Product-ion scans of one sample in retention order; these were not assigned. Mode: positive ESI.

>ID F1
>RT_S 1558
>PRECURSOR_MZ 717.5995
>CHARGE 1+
439.358 | 7%
461.310 | 48%
462.292 | 5%
489.362 | 9%
495.398 | 13%
496.472 | 2%
517.382 | 79%
518.366 | 9%
545.418 | 3%
573.529 | 3%
717.591 | 100%

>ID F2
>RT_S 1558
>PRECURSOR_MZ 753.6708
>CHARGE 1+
114.886 | 5%
140.983 | 6%
149.134 | 6%
151.076 | 12%
178.977 | 6%
184.073 | 100%
254.254 | 6%
283.991 | 6%
312.115 | 8%
326.789 | 7%
372.088 | 6%
470.477 | 5%
570.526 | 7%
604.237 | 6%

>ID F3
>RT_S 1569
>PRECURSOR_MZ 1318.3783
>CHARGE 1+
485.142 | 35%
739.911 | 64%
878.844 | 62%
1128.197 | 35%
1145.187 | 50%
1158.862 | 45%
1193.861 | 49%
1235.305 | 47%
1259.267 | 78%
1260.178 | 85%
1261.454 | 100%
1274.480 | 43%
1300.852 | 50%
1301.889 | 80%

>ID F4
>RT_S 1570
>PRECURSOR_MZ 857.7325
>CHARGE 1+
510.750 | 6%
538.556 | 7%
573.436 | 16%
579.646 | 11%
600.637 | 11%
601.553 | 31%
792.638 | 11%
797.765 | 16%
817.561 | 7%
822.300 | 8%
827.620 | 7%
839.790 | 55%
840.723 | 30%
857.726 | 100%

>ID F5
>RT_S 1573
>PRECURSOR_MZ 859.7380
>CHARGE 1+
184.073 | 100%
248.786 | 6%
362.926 | 6%
497.795 | 5%
557.459 | 8%
559.478 | 15%
574.501 | 6%
579.439 | 19%
581.457 | 19%
597.490 | 10%
619.470 | 19%
702.901 | 5%
781.561 | 9%
819.810 | 5%

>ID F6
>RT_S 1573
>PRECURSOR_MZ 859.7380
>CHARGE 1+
184.097 | 7%
577.540 | 15%
579.457 | 56%
580.580 | 11%
581.456 | 87%
582.484 | 17%
589.605 | 11%
603.572 | 22%
617.502 | 15%
619.458 | 100%
620.469 | 16%
799.665 | 20%
841.715 | 23%
842.711 | 12%

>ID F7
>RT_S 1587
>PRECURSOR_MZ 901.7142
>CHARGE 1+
598.510 | 6%
599.527 | 3%
600.522 | 4%
618.716 | 5%
619.544 | 43%
620.504 | 100%
621.489 | 51%
622.464 | 65%
623.448 | 13%

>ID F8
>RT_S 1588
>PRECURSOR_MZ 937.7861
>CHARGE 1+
601.650 | 31%
624.652 | 22%
655.587 | 34%
657.701 | 23%
658.619 | 18%
664.680 | 35%
837.967 | 16%
852.716 | 19%
877.824 | 100%
878.708 | 33%
901.725 | 23%
918.914 | 19%
919.828 | 83%
920.813 | 28%

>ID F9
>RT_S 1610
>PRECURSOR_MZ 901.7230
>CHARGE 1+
599.548 | 7%
621.514 | 100%
622.482 | 16%
883.790 | 2%

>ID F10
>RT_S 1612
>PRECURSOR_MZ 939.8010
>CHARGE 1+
397.336 | 4%
599.578 | 11%
618.699 | 4%
657.640 | 4%
659.487 | 14%
660.520 | 10%
682.509 | 7%
879.706 | 22%
880.808 | 5%
881.684 | 13%
920.792 | 8%
922.006 | 9%
922.937 | 7%
939.790 | 100%

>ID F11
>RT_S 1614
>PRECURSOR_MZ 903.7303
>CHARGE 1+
95.085 | 3%
598.492 | 6%
599.503 | 13%
600.508 | 27%
601.513 | 11%
602.522 | 8%
619.471 | 4%
620.474 | 10%
621.485 | 17%
622.489 | 39%
623.495 | 14%
624.505 | 9%
625.507 | 3%
903.733 | 100%

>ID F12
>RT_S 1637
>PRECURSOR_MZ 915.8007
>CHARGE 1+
602.450 | 23%
605.857 | 23%
611.532 | 50%
633.630 | 66%
634.701 | 55%
635.665 | 100%
636.563 | 29%
645.555 | 53%
660.568 | 22%
673.630 | 21%
828.842 | 35%
858.054 | 25%
897.920 | 88%
898.801 | 69%

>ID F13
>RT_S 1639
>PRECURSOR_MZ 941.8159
576.366 | 42%
603.677 | 19%
612.648 | 73%
614.023 | 48%
637.793 | 24%
659.500 | 19%
662.674 | 23%
684.807 | 23%
813.023 | 25%
823.693 | 24%
881.585 | 100%
883.947 | 31%
923.690 | 43%
924.303 | 19%

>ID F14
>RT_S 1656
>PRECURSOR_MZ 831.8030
95.085 | 3%
109.101 | 3%
225.221 | 6%
226.225 | 4%
272.297 | 4%
273.300 | 4%
523.472 | 12%
524.476 | 40%
525.479 | 39%
570.547 | 22%
571.551 | 81%
572.554 | 100%

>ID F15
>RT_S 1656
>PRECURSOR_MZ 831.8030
523.502 | 11%
524.503 | 35%
525.491 | 34%
570.656 | 25%
571.593 | 87%
572.527 | 100%
814.808 | 10%

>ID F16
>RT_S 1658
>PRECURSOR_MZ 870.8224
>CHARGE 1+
573.598 | 91%
575.461 | 40%
588.669 | 36%
590.662 | 24%
592.758 | 19%
597.555 | 74%
599.515 | 41%
600.631 | 58%
601.577 | 23%
606.302 | 20%
613.572 | 23%
758.760 | 17%
853.229 | 82%
853.882 | 100%

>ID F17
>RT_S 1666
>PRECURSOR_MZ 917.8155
588.590 | 18%
591.285 | 17%
603.618 | 18%
619.472 | 27%
621.520 | 28%
625.573 | 35%
637.558 | 39%
647.665 | 41%
660.634 | 16%
840.345 | 14%
882.620 | 19%
899.011 | 16%
899.864 | 100%
900.838 | 46%

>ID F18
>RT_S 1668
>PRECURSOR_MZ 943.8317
577.546 | 27%
614.790 | 48%
639.710 | 60%
640.678 | 25%
647.694 | 19%
648.480 | 18%
661.503 | 50%
662.515 | 40%
673.567 | 57%
688.652 | 23%
883.771 | 100%
914.995 | 18%
925.565 | 66%
926.195 | 40%

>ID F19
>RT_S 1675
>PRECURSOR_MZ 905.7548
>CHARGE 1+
599.460 | 6%
601.496 | 1%
603.564 | 2%
621.454 | 13%
622.539 | 3%
623.502 | 18%
624.511 | 3%
625.514 | 18%
626.535 | 3%
627.536 | 6%
628.502 | 1%
649.520 | 6%
650.487 | 1%
905.750 | 100%

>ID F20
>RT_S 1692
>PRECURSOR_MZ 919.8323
319.309 | 10%
603.660 | 11%
613.750 | 15%
615.483 | 13%
616.601 | 12%
623.501 | 26%
635.544 | 33%
637.694 | 32%
638.699 | 17%
639.591 | 12%
640.680 | 10%
649.528 | 17%
901.861 | 100%
902.850 | 21%

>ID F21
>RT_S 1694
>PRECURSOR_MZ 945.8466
577.600 | 15%
578.507 | 6%
613.672 | 5%
621.626 | 7%
639.448 | 7%
641.468 | 5%
663.636 | 7%
664.738 | 6%
665.546 | 15%
666.523 | 12%
885.900 | 6%
927.822 | 12%
928.848 | 7%
945.851 | 100%

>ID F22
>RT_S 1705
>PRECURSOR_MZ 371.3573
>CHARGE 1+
161.124 | 30%
190.164 | 34%
204.206 | 30%
216.187 | 43%
230.183 | 36%
234.217 | 30%
243.193 | 45%
244.200 | 100%
245.246 | 34%
258.235 | 61%
259.244 | 47%
260.273 | 63%
274.258 | 57%
288.284 | 55%

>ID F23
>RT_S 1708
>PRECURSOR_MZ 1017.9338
243.251 | 2%
287.239 | 2%
369.366 | 100%
493.470 | 9%
565.569 | 6%
647.709 | 26%
649.657 | 56%
661.634 | 2%
729.641 | 5%
737.795 | 3%

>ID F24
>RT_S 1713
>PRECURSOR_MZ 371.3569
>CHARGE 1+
135.081 | 46%
136.067 | 42%
162.118 | 54%
176.090 | 43%
204.148 | 55%
234.162 | 48%
244.173 | 100%
245.172 | 78%
258.168 | 54%
259.176 | 51%
260.183 | 59%
261.207 | 44%
288.225 | 42%
289.211 | 52%

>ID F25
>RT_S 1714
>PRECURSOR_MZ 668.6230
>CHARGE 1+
369.366 | 46%
370.375 | 100%
371.350 | 78%
650.371 | 5%
651.646 | 9%

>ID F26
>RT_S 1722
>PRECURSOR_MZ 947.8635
577.682 | 16%
603.636 | 20%
623.481 | 40%
624.619 | 40%
646.449 | 18%
647.726 | 18%
663.605 | 15%
665.637 | 100%
666.706 | 35%
667.650 | 56%
668.676 | 24%
691.731 | 16%
929.946 | 33%
930.958 | 21%

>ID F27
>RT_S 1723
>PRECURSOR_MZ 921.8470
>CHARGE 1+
597.606 | 30%
606.708 | 17%
621.732 | 23%
625.555 | 48%
626.535 | 17%
637.487 | 17%
639.561 | 100%
640.715 | 40%
641.697 | 27%
642.602 | 13%
643.732 | 12%
665.537 | 25%
836.705 | 11%
904.831 | 23%

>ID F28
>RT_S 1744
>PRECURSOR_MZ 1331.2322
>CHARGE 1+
573.423 | 18%
673.553 | 95%
679.605 | 34%
680.828 | 62%
707.311 | 38%
885.700 | 31%
960.796 | 33%
987.748 | 67%
1129.010 | 29%
1230.279 | 100%
1267.922 | 87%
1268.667 | 44%
1279.150 | 35%
1313.100 | 60%

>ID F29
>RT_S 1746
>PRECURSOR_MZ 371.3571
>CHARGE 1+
161.159 | 35%
162.146 | 43%
190.144 | 38%
216.214 | 46%
230.207 | 34%
234.267 | 38%
243.230 | 35%
244.234 | 100%
245.242 | 46%
258.258 | 58%
259.278 | 45%
260.263 | 57%
274.299 | 52%
288.291 | 39%

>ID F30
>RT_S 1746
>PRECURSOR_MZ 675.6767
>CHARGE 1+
305.211 | 72%
306.204 | 100%
307.228 | 50%
369.365 | 12%
370.408 | 5%

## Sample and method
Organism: Homo sapiens
Acquired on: LTQ Velos ETD
This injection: clinical group: undiagnosed disease network participant (proband or relative); material: blood plasma; method: LC-MS/MS lipidomics positive mode
Dataset: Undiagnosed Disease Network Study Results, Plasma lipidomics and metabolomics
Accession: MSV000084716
